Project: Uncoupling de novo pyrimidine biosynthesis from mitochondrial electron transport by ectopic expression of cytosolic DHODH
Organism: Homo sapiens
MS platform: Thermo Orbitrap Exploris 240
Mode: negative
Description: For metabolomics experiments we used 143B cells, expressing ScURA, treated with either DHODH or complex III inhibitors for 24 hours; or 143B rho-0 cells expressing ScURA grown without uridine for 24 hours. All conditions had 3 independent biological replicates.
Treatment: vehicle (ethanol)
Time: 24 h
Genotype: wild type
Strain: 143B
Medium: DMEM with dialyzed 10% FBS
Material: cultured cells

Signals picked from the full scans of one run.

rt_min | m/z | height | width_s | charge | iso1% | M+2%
22.40 | 87.045 | 2.2e5 | 20 | - | - | -
22.42 | 131.071 | 2.3e5 | 8 | - | - | -
22.44 | 235.121 | 2.4e5 | 16 | - | - | -
22.45 | 238.128 | 1.6e5 | 12 | - | - | -
22.47 | 87.009 | 1.7e5 | 11 | - | - | -
22.47 | 116.929 | 1.4e5 | 11 | - | - | -
22.48 | 312.914 | 1.7e5 | 10 | - | - | -
22.48 | 178.903 | 1.4e5 | 15 | - | - | -
22.52 | 89.024 | 2.9e5 | 34 | - | - | -
22.52 | 285.271 | 1.9e5 | 15 | - | - | -
22.52 | 237.134 | 1.6e5 | 20 | - | - | -
22.52 | 224.916 | 1.4e5 | 5 | - | - | -
22.55 | 166.054 | 1.6e6 | 168 | - | - | -
22.55 | 60.999 | 6.5e5 | 6 | - | - | -
22.55 | 143.071 | 2.4e5 | 9 | - | - | -
22.55 | 185.112 | 9.7e4 | 5 | - | - | -
22.56 | 162.960 | 4.7e5 | 10 | - | - | -
22.56 | 206.950 | 1.9e5 | 33 | - | - | -
22.58 | 61.001 | 6.4e5 | 4 | - | - | -
22.58 | 226.864 | 5.1e5 | 28 | - | - | -
22.61 | 293.176 | 2.7e5 | 40 | - | - | -
22.64 | 157.123 | 4.4e5 | 21 | - | - | -
22.66 | 166.994 | 1.6e5 | 8 | - | - | -
22.68 | 91.022 | 7.0e5 | 46 | - | - | -
22.68 | 235.121 | 2.9e5 | 13 | - | - | -
22.68 | 294.904 | 2.4e5 | 17 | - | - | -
22.68 | 89.043 | 1.6e5 | 12 | - | - | -
22.69 | 281.249 | 2.4e5 | 42 | - | - | -
22.69 | 60.975 | 1.5e5 | 8 | - | - | -
22.72 | 185.155 | 1.4e5 | 6 | - | - | -
22.76 | 85.030 | 2.5e5 | 49 | - | - | -
22.77 | 80.012 | 1.7e5 | 10 | - | - | -
22.79 | 94.981 | 5.4e5 | 20 | - | - | -
22.79 | 101.024 | 1.9e5 | 5 | - | - | -
22.79 | 400.867 | 1.9e5 | 7 | - | - | -
22.84 | 73.030 | 6.6e5 | 109 | - | - | -
22.84 | 178.903 | 1.6e5 | 12 | - | - | -
22.85 | 101.061 | 1.4e6 | 17 | - | - | -
22.88 | 60.986 | 7.7e5 | 4 | - | - | -
22.88 | 241.217 | 2.2e5 | 9 | - | - | -
22.90 | 84.009 | 3.0e5 | 17 | - | - | -
22.90 | 115.076 | 2.4e5 | 4 | - | - | -
22.90 | 205.160 | 1.7e5 | 20 | - | - | -
22.92 | 157.087 | 1.4e5 | 9 | - | - | -
22.93 | 165.041 | 2.6e5 | 6 | - | - | -
22.93 | 238.128 | 1.6e5 | 11 | - | - | -
